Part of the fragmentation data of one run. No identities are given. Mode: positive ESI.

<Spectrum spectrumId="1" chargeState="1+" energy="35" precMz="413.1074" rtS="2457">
<MZ>395.1018 394.3138 251.0664 325.2046 367.0853 369.2169 377.1725 337.1435</MZ>
<abundance>999 147 88 84 79 75 51 50</abundance>
</Spectrum>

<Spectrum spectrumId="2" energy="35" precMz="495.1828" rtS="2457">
<MZ>477.2573 247.1962 458.6622 476.3493 229.1752 363.3411 333.2618 487.3489 319.2710 459.4295 391.1249 324.2944 175.1286 451.1250</MZ>
<abundance>999 975 329 242 225 132 92 78 73 61 61 61 55 53</abundance>
</Spectrum>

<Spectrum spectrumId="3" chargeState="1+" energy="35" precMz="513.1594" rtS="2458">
<MZ>495.1612 494.2328 381.2081 468.7611 469.4431 380.1995 247.1495 466.1794 265.2047 482.0383 467.2712 424.9847 438.4252 379.2166</MZ>
<abundance>999 968 394 249 225 194 184 173 149 138 137 132 123 122</abundance>
</Spectrum>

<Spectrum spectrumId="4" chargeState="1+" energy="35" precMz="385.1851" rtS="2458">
<MZ>223.1030</MZ>
<abundance>999</abundance>
</Spectrum>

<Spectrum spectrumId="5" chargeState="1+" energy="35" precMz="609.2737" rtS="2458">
<MZ>591.3687 590.4737 446.4023 445.2236 563.2527 573.2101 565.1998 433.2709 447.2717 399.3809 577.4809 600.2830 531.8135 588.2232</MZ>
<abundance>999 782 465 340 273 263 255 236 209 178 167 153 149 145</abundance>
</Spectrum>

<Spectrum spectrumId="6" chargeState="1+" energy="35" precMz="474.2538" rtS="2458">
<MZ>163.0346 325.1622 164.1113 294.8187 313.3426 457.0305 456.3230</MZ>
<abundance>999 172 136 94 64 47 46</abundance>
</Spectrum>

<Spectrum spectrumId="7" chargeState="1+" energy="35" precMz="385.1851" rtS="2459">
<MZ>223.0778</MZ>
<abundance>999</abundance>
</Spectrum>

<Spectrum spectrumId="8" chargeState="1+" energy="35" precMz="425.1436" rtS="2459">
<MZ>263.1802 407.1677 406.2780 415.9448 389.2126</MZ>
<abundance>999 227 128 74 42</abundance>
</Spectrum>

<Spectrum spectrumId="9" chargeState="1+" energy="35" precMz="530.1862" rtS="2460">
<MZ>247.1306 494.9089 477.0836 229.1067 512.3509 511.5068 494.1193 412.2653 513.2226 476.2659 458.9183 433.0378 345.3846</MZ>
<abundance>999 493 272 253 215 146 103 102 98 81 81 69 56</abundance>
</Spectrum>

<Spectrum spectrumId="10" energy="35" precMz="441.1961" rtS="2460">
<MZ>193.0222 423.1903 422.2304 296.0877 424.1559</MZ>
<abundance>999 261 198 50 44</abundance>
</Spectrum>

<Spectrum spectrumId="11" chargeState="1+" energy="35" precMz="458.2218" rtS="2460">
<MZ>338.8234 320.9227 162.9486 320.2929 440.3589 302.9627 144.9672 325.1598 264.8873 441.0994 439.2832</MZ>
<abundance>999 757 162 142 130 79 64 54 52 46 42</abundance>
</Spectrum>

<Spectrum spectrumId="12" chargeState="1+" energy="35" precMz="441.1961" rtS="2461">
<MZ>192.9984 423.2101 422.2145 296.0799 424.1198</MZ>
<abundance>999 250 222 47 42</abundance>
</Spectrum>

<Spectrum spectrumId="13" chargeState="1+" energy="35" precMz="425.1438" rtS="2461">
<MZ>263.1146 407.0668 406.2455 388.9720</MZ>
<abundance>999 153 86 52</abundance>
</Spectrum>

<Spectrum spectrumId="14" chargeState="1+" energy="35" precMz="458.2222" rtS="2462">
<MZ>338.8688 320.9513 320.2787 162.8863 145.0277 302.9365 264.9783 325.1057</MZ>
<abundance>999 808 161 152 72 66 56 54</abundance>
</Spectrum>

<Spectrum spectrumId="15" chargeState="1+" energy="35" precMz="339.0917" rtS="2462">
<MZ>146.9869 321.2154</MZ>
<abundance>999 100</abundance>
</Spectrum>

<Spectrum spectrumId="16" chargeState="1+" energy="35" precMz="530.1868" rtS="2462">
<MZ>247.1233 494.7412 477.0919 229.1919 512.3311 412.2814 511.3622 513.3192 345.2658 459.2672 433.1829 232.1682</MZ>
<abundance>999 557 315 279 223 94 82 79 66 61 56 45</abundance>
</Spectrum>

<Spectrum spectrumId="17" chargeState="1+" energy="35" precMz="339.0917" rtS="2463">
<MZ>146.9731 321.1074</MZ>
<abundance>999 84</abundance>
</Spectrum>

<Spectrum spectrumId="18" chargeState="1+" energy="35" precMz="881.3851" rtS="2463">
<MZ>863.4460 862.7446 671.2081 848.3118 835.7991 779.5677 509.3074 780.1782 844.7619 563.3172 705.2993 792.9464 851.1503 569.2209</MZ>
<abundance>999 794 646 630 600 586 500 469 469 423 411 401 383 377</abundance>
</Spectrum>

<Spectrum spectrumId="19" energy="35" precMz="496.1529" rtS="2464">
<MZ>452.2728 288.2203 332.2574 270.2000 478.2842 252.1696 408.2163 477.2290 234.0721</MZ>
<abundance>999 562 297 292 170 99 52 52 47</abundance>
</Spectrum>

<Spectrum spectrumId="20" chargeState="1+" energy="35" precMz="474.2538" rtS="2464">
<MZ>163.0090 313.1913 164.0113 457.3024 456.4689 295.0258 325.7754</MZ>
<abundance>999 190 138 77 62 60 54</abundance>
</Spectrum>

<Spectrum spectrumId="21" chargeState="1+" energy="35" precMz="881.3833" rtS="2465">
<MZ>863.2505 819.7266 849.1129 669.5316 569.3926 686.5262 700.3881 682.8807 860.3333 749.1088 844.4991 704.7300 851.5258 535.4138</MZ>
<abundance>999 820 589 560 489 470 460 448 409 384 369 357 343 318</abundance>
</Spectrum>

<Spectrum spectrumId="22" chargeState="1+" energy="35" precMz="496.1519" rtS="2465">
<MZ>452.3544 288.1277 270.1097 332.1641 478.3801 477.3788 451.7297 252.1021 408.1709 314.1486 234.0217 460.2413</MZ>
<abundance>999 549 286 275 171 155 116 108 95 72 64 50</abundance>
</Spectrum>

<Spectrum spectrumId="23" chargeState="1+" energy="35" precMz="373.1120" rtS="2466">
<MZ>355.2207 354.2231 345.2924 298.9618 327.2579 223.2509 341.1052 297.1431 248.1125 287.1990 331.3882 135.1210 296.0722 133.0120</MZ>
<abundance>999 405 232 166 141 140 121 115 111 109 99 95 86 83</abundance>
</Spectrum>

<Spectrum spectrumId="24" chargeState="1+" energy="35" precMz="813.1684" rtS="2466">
<MZ>565.1671 317.1773 795.1993 681.2353 794.2732 433.1028 547.2095 271.2021 359.1255 780.5302 302.0812 651.1683 769.2546 285.1605</MZ>
<abundance>999 457 232 208 192 160 132 114 109 76 66 58 47 47</abundance>
</Spectrum>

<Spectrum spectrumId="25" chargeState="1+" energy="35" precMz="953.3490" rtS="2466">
<MZ>934.2897 513.2600 882.4113 869.4435 917.2300 931.0742 833.6077 921.5009 874.3874 908.1736 680.1311 760.7502 928.4851 909.5931</MZ>
<abundance>999 572 543 533 449 441 430 412 402 387 380 300 281 258</abundance>
</Spectrum>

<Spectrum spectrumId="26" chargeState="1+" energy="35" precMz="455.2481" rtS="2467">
<MZ>411.1638 437.1508 445.8048 436.2423 322.9155 287.0239 160.8068 293.1019 438.1910 322.2953 289.1311 389.4457 404.2137 408.7895</MZ>
<abundance>999 683 339 329 165 145 136 102 99 85 75 72 70 63</abundance>
</Spectrum>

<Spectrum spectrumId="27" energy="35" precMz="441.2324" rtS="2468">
<MZ>193.0490 423.2045 422.2469 424.2345</MZ>
<abundance>999 210 167 42</abundance>
</Spectrum>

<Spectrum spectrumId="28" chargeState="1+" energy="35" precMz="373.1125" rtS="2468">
<MZ>355.2568 313.1915 354.3511 344.9894 358.2010 308.3196 327.1618 210.2653 232.8774 329.2470 197.1065 178.9644 271.2334 341.1647</MZ>
<abundance>999 519 431 371 335 275 261 227 217 188 178 176 174 173</abundance>
</Spectrum>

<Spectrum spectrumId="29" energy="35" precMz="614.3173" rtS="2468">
<MZ>596.2473 595.6176 567.6708 580.3839 449.3810 550.5070 562.1058 482.1920 480.2885 414.8967 438.4579 452.3519 586.2159 467.3474</MZ>
<abundance>999 757 387 327 276 267 261 258 249 243 220 188 177 175</abundance>
</Spectrum>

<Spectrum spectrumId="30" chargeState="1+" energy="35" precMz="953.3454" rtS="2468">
<MZ>866.1382 871.2103 935.4750 912.1743 581.4077 791.6570 790.9010 908.4297 934.3342 606.5034 803.1918 806.4294 902.0067 462.3538</MZ>
<abundance>999 722 714 642 503 455 372 360 360 315 243 238 234 222</abundance>
</Spectrum>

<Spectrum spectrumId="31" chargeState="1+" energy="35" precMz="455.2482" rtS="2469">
<MZ>411.2508 437.1984 436.2880 322.7209 409.2201 160.8890 287.1507 438.0924 290.2176 374.2148 309.0211 305.1648 410.1693 446.3878</MZ>
<abundance>999 942 477 239 156 148 126 104 104 102 73 73 68 68</abundance>
</Spectrum>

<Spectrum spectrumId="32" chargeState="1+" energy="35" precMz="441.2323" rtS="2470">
<MZ>193.0003 423.2073 422.2710 424.1385 279.1849</MZ>
<abundance>999 205 152 45 40</abundance>
</Spectrum>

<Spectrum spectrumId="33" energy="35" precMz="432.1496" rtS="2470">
<MZ>230.9711 379.0074 396.9499 249.0357 257.1324 414.3576 275.0343 213.0554 126.9965 396.3108 378.2886 415.0869 248.1719 413.2166</MZ>
<abundance>999 839 590 500 427 253 186 180 177 144 114 109 88 85</abundance>
</Spectrum>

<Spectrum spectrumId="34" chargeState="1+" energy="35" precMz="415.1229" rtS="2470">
<MZ>396.4082 397.3078 348.8632 379.0903 378.1572 252.1967 405.6559 371.2856 231.0504 166.9434 406.3366 222.1237 327.1933 360.2515</MZ>
<abundance>999 965 585 312 203 186 167 165 152 150 121 117 116 106</abundance>
</Spectrum>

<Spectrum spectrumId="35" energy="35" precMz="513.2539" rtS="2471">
<MZ>495.3155 265.1616 247.1676 469.3708 504.1338 477.1362 494.3919 468.2384 321.1500 315.1033 432.2530 346.7329 496.3553 333.2266</MZ>
<abundance>999 882 600 469 274 272 210 138 135 130 128 126 125 124</abundance>
</Spectrum>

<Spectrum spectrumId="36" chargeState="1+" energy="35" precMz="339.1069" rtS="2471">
<MZ>146.9370 321.2546</MZ>
<abundance>999 45</abundance>
</Spectrum>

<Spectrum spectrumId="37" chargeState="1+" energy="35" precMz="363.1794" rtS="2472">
<MZ>345.2523 344.3813 327.2226 335.0020 319.2523 346.1251 303.2238 317.3259 331.1215 333.3162 275.1740 299.0956 282.1642 260.9904</MZ>
<abundance>999 399 220 206 137 126 122 122 111 104 94 85 82 75</abundance>
</Spectrum>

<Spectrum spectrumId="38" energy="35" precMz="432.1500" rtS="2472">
<MZ>230.8773 379.0155 396.8066 248.8563 257.0535 414.3034 275.0158 127.0213 414.9588 212.9429 378.3786 413.3889 360.9032 145.0396</MZ>
<abundance>999 922 783 670 406 277 198 185 157 156 155 99 79 77</abundance>
</Spectrum>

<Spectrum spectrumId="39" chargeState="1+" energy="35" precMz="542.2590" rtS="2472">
<MZ>362.2390 380.2269 524.3135 345.0043 327.2818 523.4786 363.1035 496.2153 411.3356 495.5025 403.2726 335.2485</MZ>
<abundance>999 841 750 373 279 223 155 91 90 53 47 44</abundance>
</Spectrum>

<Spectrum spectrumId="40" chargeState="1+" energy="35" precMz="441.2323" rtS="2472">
<MZ>193.0043 194.0270 424.2927 425.3000 423.2275 279.1367 398.2250 322.2620 397.1700 396.2542 263.2302 401.0540 412.2107 280.2206</MZ>
<abundance>999 883 600 320 234 151 90 86 84 67 52 52 51 44</abundance>
</Spectrum>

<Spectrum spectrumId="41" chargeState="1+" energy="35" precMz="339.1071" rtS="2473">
<MZ>146.9602 321.1910</MZ>
<abundance>999 154</abundance>
</Spectrum>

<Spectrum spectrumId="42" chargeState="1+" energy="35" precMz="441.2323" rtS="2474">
<MZ>194.0135 193.0188 424.2497 425.1028 423.4806 280.1414 398.4250 406.2598 263.1785 279.1755 276.1330 310.0463 412.3888 282.9500</MZ>
<abundance>999 893 629 496 141 137 93 79 74 61 61 54 46 44</abundance>
</Spectrum>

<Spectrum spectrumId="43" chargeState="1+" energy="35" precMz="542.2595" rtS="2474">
<MZ>362.3055 380.3422 524.4109 345.0159 523.6854 327.2197 411.3045 379.7006 532.7316 496.0285 295.2779 510.2454 351.2083 344.2974</MZ>
<abundance>999 889 567 448 299 287 126 111 65 51 49 47 43 43</abundance>
</Spectrum>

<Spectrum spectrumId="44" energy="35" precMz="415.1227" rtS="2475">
<MZ>397.0401 396.1668 371.1822 379.1698 378.2777 230.8696 369.1599 253.1949 217.2190 405.4878 398.3108 252.0671 167.0302 275.2094</MZ>
<abundance>999 623 330 240 235 152 122 102 91 82 78 74 72 69</abundance>
</Spectrum>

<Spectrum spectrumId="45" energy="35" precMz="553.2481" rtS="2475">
<MZ>535.2994 534.6097 517.0504 509.3516 379.7852 431.3277 391.1271 369.2898 231.2704 486.7399 345.2890 432.3015 375.1970 522.9283</MZ>
<abundance>999 400 229 201 190 168 167 163 151 136 126 122 120 114</abundance>
</Spectrum>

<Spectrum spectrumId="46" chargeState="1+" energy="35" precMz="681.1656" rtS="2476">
<MZ>433.1729 271.0987 595.2019 519.2458 637.1897 663.2499</MZ>
<abundance>999 720 471 435 113 61</abundance>
</Spectrum>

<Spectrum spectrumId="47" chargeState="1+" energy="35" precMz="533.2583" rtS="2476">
<MZ>515.1965 386.2274 371.1391 404.2545 191.1771 357.1878 523.9048 394.2780 306.0066 489.2305 385.3129 517.3638 403.3252 351.0059</MZ>
<abundance>999 976 630 514 449 404 357 321 306 251 247 233 211 208</abundance>
</Spectrum>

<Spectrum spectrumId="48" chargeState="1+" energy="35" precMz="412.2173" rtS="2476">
<MZ>295.1035 394.4599 262.9631 232.9551 393.2444 310.7840 292.9975 167.1354 197.1805 215.1586 275.1711 150.1264 376.2328 257.7849</MZ>
<abundance>999 647 401 342 256 250 215 139 132 131 124 63 59 59</abundance>
</Spectrum>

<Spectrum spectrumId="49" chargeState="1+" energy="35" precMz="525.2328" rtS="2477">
<MZ>507.2946 392.3911 479.2903 230.2335 489.3020 477.3116 231.2381 393.4724 506.2628 471.4705 385.0925 481.3297 463.2257 317.2620</MZ>
<abundance>999 545 454 417 264 256 198 124 116 79 77 77 73 72</abundance>
</Spectrum>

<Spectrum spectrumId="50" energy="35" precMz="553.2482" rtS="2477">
<MZ>535.3564 509.3321 493.2531 471.4296 506.6647 381.4642 492.2462 377.2734 369.3454 345.1457 534.3478 474.4977 500.1572 432.2031</MZ>
<abundance>999 231 160 149 136 126 125 123 120 119 118 114 106 104</abundance>
</Spectrum>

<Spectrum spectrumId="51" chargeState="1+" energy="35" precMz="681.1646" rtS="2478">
<MZ>433.1128 271.0512 595.2048 519.1328 637.1740 663.1865</MZ>
<abundance>999 748 525 447 96 76</abundance>
</Spectrum>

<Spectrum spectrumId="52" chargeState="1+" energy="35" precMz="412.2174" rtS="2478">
<MZ>295.0860 258.8121 394.2107 263.1281 393.1532 310.8694 233.1588 394.9680 293.0427 294.3511 197.1677 274.9988 167.0323 214.9744</MZ>
<abundance>999 620 494 433 306 250 248 211 207 187 145 104 102 96</abundance>
</Spectrum>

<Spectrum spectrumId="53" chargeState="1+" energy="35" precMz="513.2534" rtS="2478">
<MZ>265.1044 495.2389 469.2487 247.1413 333.2586 494.4108 337.1691 467.3070 449.0577 459.1699 503.6539 496.2080 432.0425 468.3122</MZ>
<abundance>999 756 712 516 342 257 242 226 182 181 174 161 157 143</abundance>
</Spectrum>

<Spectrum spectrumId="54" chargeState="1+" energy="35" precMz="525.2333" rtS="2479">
<MZ>507.2552 392.3307 479.3437 477.2203 489.1639 393.2371 506.5073 231.2283 444.3313 442.4174 447.6597 493.0251 465.2856 486.1398</MZ>
<abundance>999 678 345 342 236 229 213 149 58 55 53 52 52 49</abundance>
</Spectrum>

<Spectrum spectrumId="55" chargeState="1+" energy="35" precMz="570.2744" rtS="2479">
<MZ>507.0579 552.2916 553.0498 535.2731 489.2147 327.1178 471.2463 534.4922 506.4022 345.0260 551.3430 219.1626 533.6517 423.1796</MZ>
<abundance>999 819 738 595 399 358 261 231 210 174 142 120 101 92</abundance>
</Spectrum>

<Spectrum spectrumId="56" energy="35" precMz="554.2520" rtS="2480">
<MZ>536.2659 446.3568 545.0124 535.5366 518.3144 495.4873 391.4668 423.4139 492.1965 373.2968 518.9756 520.6531 297.2947 447.7524</MZ>
<abundance>999 522 495 370 353 316 309 218 211 197 185 184 180 176</abundance>
</Spectrum>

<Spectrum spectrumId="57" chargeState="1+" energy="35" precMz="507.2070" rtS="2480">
<MZ>489.1288 471.3166 327.1631 345.1444 477.2059 356.1758 374.2310 355.1156 447.2399 453.1752</MZ>
<abundance>999 234 212 178 68 64 57 45 44 43</abundance>
</Spectrum>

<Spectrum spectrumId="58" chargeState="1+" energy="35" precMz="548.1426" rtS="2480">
<MZ>300.0963 211.0304 459.1666 462.1938 530.1987 502.1571 504.2804 177.9972 179.0258 512.2155 415.1594 385.2493 487.2020 212.9952</MZ>
<abundance>999 911 360 277 130 97 95 90 75 62 62 57 55 50</abundance>
</Spectrum>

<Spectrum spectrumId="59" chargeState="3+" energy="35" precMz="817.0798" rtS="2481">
<MZ>1026.7606 1139.2240 1139.9158 976.1420 398.3244 287.1382 799.4623 903.9724 1130.5759 499.3312</MZ>
<abundance>999 599 221 139 68 46 43 43 41 40</abundance>
</Spectrum>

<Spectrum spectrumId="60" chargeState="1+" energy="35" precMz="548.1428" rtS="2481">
<MZ>300.0614 211.0034 459.1757 462.1483 530.3044 179.0869 504.3550 178.0169 502.2713 213.0968 512.1582 415.1399 177.0133 385.1467</MZ>
<abundance>999 924 306 264 157 125 94 85 75 64 63 53 52 43</abundance>
</Spectrum>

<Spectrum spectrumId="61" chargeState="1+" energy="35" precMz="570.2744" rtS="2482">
<MZ>507.0579 552.8857 552.2455 489.1985 535.3104 534.6874 551.3893 327.2394 471.2598 344.9290 423.3800 219.0943 295.0225 533.4902</MZ>
<abundance>999 581 528 421 315 251 213 196 150 77 71 61 58 57</abundance>
</Spectrum>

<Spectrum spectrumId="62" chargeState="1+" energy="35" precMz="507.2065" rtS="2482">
<MZ>489.1192 471.2628 327.2650 345.0575 477.2922 375.2134 461.2500 452.9700 299.1689</MZ>
<abundance>999 265 226 160 95 60 55 44 43</abundance>
</Spectrum>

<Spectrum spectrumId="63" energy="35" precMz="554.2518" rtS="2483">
<MZ>536.2935 535.3498 545.1142 537.3099 510.3786 392.2054 478.1729 442.4839 306.1212 508.0523 407.2499 468.1282 522.3575 514.2147</MZ>
<abundance>999 436 385 266 260 235 215 173 154 153 152 152 140 137</abundance>
</Spectrum>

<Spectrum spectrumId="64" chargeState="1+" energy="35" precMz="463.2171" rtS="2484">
<MZ>301.1803 445.3466 444.2328 309.1779 331.3358 418.3420 453.5538 287.1544 427.2064 419.3221 155.0353 398.6944 297.2172 169.1105</MZ>
<abundance>999 789 333 283 229 222 215 188 163 150 149 149 136 133</abundance>
</Spectrum>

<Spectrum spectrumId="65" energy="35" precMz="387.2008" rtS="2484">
<MZ>225.1284 369.1683 207.0873 343.2569 223.0963 224.1719 189.1437 368.4228 327.2715 355.1054 351.1649 340.3040 295.2330 341.3260</MZ>
<abundance>999 515 489 443 205 197 124 113 87 84 74 70 54 51</abundance>
</Spectrum>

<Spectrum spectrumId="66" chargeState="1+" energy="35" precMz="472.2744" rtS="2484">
<MZ>454.2951 425.9388 453.4576 436.2387 462.9773 429.3284 428.2934 427.2488 407.9884 325.1375 310.2458 309.0244 304.0287 455.1267</MZ>
<abundance>999 482 434 208 205 183 179 143 135 134 134 127 123 120</abundance>
</Spectrum>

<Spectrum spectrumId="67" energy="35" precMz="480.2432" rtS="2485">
<MZ>462.4565 348.1865 450.1617 461.7775 463.8185 444.3294 434.2693 470.9515 318.1324 439.0526 315.3128 403.2091 436.3532 399.2016</MZ>
<abundance>999 322 220 215 138 136 129 126 116 112 108 99 96 86</abundance>
</Spectrum>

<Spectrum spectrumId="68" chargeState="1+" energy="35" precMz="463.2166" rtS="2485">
<MZ>301.0572 445.2260 331.2661 453.8909 444.2613 399.0729 427.2948 155.0557 398.2816 419.4003 389.3745 373.4336 310.2975 309.2489</MZ>
<abundance>999 633 291 248 189 133 129 128 100 92 71 70 70 70</abundance>
</Spectrum>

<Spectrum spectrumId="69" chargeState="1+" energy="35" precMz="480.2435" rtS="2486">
<MZ>462.3894 461.7079 348.0985 450.3991 318.1765 438.9897 434.3207 398.8766 353.1738 470.9262 295.0324 433.6523 347.1564 463.3531</MZ>
<abundance>999 251 184 133 116 111 106 105 93 91 90 76 76 69</abundance>
</Spectrum>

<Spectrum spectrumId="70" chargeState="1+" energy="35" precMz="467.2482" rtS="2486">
<MZ>449.2270 448.3433 305.2076 406.4341 407.3603 457.7353 430.3665 404.2235 431.1471 287.2483 451.4444 450.4958 173.1558 285.1769</MZ>
<abundance>999 784 698 669 277 218 217 216 205 138 135 131 127 119</abundance>
</Spectrum>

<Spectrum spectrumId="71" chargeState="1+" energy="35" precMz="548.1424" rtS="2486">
<MZ>210.9725 300.0638 301.1592 212.1330 459.0396 462.0809 463.2685 460.2134 531.2111 179.0634 178.0097 505.1938 504.1818 530.2003</MZ>
<abundance>999 996 457 377 283 272 243 231 206 148 119 101 90 86</abundance>
</Spectrum>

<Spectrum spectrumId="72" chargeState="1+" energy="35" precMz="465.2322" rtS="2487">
<MZ>447.2121 303.2024 314.9232 333.1678 249.0938 194.9444 177.1387 284.0630 446.2578 285.0814 406.3641 217.1860 429.1780 315.9140</MZ>
<abundance>999 457 372 327 326 289 278 255 248 245 234 179 171 159</abundance>
</Spectrum>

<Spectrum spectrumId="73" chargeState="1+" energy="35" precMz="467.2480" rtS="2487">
<MZ>406.4911 449.2574 448.3954 305.1674 407.4190 431.2950 430.3599 457.7305 405.7086 173.0667 404.4572 287.2102 402.9986 400.6714</MZ>
<abundance>999 877 857 537 424 357 228 194 185 180 158 142 131 116</abundance>
</Spectrum>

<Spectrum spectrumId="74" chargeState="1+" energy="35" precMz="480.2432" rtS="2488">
<MZ>464.2532 465.0761 463.4627 351.2733 350.2203 361.1938 271.2244 446.3288 358.1195 360.3234 335.2267 473.1134 319.0196 171.0265</MZ>
<abundance>999 243 238 194 158 135 134 127 126 126 123 113 111 111</abundance>
</Spectrum>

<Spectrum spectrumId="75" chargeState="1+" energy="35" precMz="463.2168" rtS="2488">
<MZ>447.1990 303.2200 333.0953 284.0746 314.8822 406.4184 429.0376 446.1593 285.1291 177.1238 219.0882 419.1440 267.1475 249.1534</MZ>
<abundance>999 489 432 311 292 272 259 215 208 201 176 173 169 161</abundance>
</Spectrum>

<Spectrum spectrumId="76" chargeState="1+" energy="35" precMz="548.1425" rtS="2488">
<MZ>300.0607 211.0211 459.0639 462.1160 301.0768 212.0581 460.1218 463.2512 179.0222 530.1612 531.2250 504.3008 177.9916 502.1865</MZ>
<abundance>999 990 344 284 265 173 127 126 124 121 97 89 76 63</abundance>
</Spectrum>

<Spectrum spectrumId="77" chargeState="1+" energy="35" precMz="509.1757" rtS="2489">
<MZ>491.2299</MZ>
<abundance>999</abundance>
</Spectrum>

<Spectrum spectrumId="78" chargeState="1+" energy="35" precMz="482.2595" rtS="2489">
<MZ>463.8215 464.4540 438.2811 465.2913 320.3082 472.7757 424.7705 407.3377 321.2160 445.9148 333.9983 446.5154 317.1806 401.3442</MZ>
<abundance>999 576 329 281 215 165 159 139 136 130 130 123 122 107</abundance>
</Spectrum>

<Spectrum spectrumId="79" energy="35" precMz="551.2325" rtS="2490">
<MZ>533.4052 421.2805 404.1955 403.2426 303.2270 422.3403 507.2728 532.5178 214.1269 302.0884 213.0580 465.1535 388.4762 462.1332</MZ>
<abundance>999 942 865 835 823 627 593 588 419 408 366 332 322 307</abundance>
</Spectrum>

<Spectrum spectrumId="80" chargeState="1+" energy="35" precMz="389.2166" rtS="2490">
<MZ>345.2307 227.0586 371.1229 209.0752 303.2231 333.0702</MZ>
<abundance>999 464 242 82 57 45</abundance>
</Spectrum>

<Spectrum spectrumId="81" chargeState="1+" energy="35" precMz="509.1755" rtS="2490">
<MZ>491.2485</MZ>
<abundance>999</abundance>
</Spectrum>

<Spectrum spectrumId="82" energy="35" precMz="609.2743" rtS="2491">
<MZ>516.0660 591.2107 590.4230</MZ>
<abundance>999 54 51</abundance>
</Spectrum>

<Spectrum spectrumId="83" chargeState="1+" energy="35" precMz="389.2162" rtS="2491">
<MZ>345.1829 227.1525 371.0449 208.9210 320.9507 191.0788 303.1793 379.8579 333.1983 353.2434</MZ>
<abundance>999 489 398 111 63 51 49 48 46 43</abundance>
</Spectrum>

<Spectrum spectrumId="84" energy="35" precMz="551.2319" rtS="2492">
<MZ>421.1765 303.2010 533.2570 403.2531 422.2233 404.2722 375.1956 212.9912 532.4170 507.3844 302.1128 491.2413 351.1318 386.8546</MZ>
<abundance>999 908 876 533 533 504 473 434 350 323 290 288 244 239</abundance>
</Spectrum>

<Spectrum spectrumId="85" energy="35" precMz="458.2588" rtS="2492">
<MZ>325.0941 440.3415 413.0783 326.2816 414.2403 439.3128 308.2661 306.1909 448.9544 289.0676 327.3694 296.1339 338.8213 307.2793</MZ>
<abundance>999 653 386 301 279 257 159 147 144 136 135 121 120 117</abundance>
</Spectrum>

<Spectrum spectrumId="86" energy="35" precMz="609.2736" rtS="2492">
<MZ>516.0629</MZ>
<abundance>999</abundance>
</Spectrum>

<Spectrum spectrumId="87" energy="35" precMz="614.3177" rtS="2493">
<MZ>596.3961 595.5335 288.0492 452.3052 597.4855 449.3450 411.4349 451.3267 577.4565 467.2048 578.5744 481.6530 570.4673 539.4342</MZ>
<abundance>999 496 232 177 143 140 138 134 127 126 123 114 101 99</abundance>
</Spectrum>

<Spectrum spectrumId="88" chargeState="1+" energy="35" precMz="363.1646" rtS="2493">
<MZ>345.1205 316.8427 271.0352 126.9346 261.0059 327.3101 289.1221 301.8177 309.1982 333.1049 335.0991 277.2059 201.0059 331.0264</MZ>
<abundance>999 204 168 156 138 122 120 117 115 112 110 92 89 89</abundance>
</Spectrum>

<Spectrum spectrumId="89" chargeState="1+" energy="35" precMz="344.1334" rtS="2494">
<MZ>326.3554 326.9603 325.2294 165.0038 222.7842 252.9608 266.8691 213.0206 163.0052 334.7536 298.1314 316.3246 312.8114 308.2302</MZ>
<abundance>999 819 333 248 148 86 75 73 70 70 68 49 48 48</abundance>
</Spectrum>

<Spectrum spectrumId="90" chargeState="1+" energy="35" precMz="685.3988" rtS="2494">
<MZ>521.1276 667.4278 641.3702 649.3077 351.2778 523.3475 354.1031 531.9161 666.7591 658.9592 603.2072 452.8980 454.7279 283.1367</MZ>
<abundance>999 782 658 603 559 288 286 263 259 253 243 233 231 229</abundance>
</Spectrum>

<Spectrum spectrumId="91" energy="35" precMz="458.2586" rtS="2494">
<MZ>325.1888 440.3869 326.2147 439.3534 413.2559 414.3298 306.2689 415.2669 193.1048 308.1891 296.1821 449.3568 265.1222 320.8440</MZ>
<abundance>999 597 413 289 255 244 229 163 161 145 138 127 115 106</abundance>
</Spectrum>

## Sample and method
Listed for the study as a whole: Petroselinum crispum, blank sample
MS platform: LTQ-FT (Thermo Fisher Scientific)
Sample: tissue: shoot; organism: Petroselinum crispum; treatment: cultivation shelf grown
Dataset: LC-MS analysis of parsley
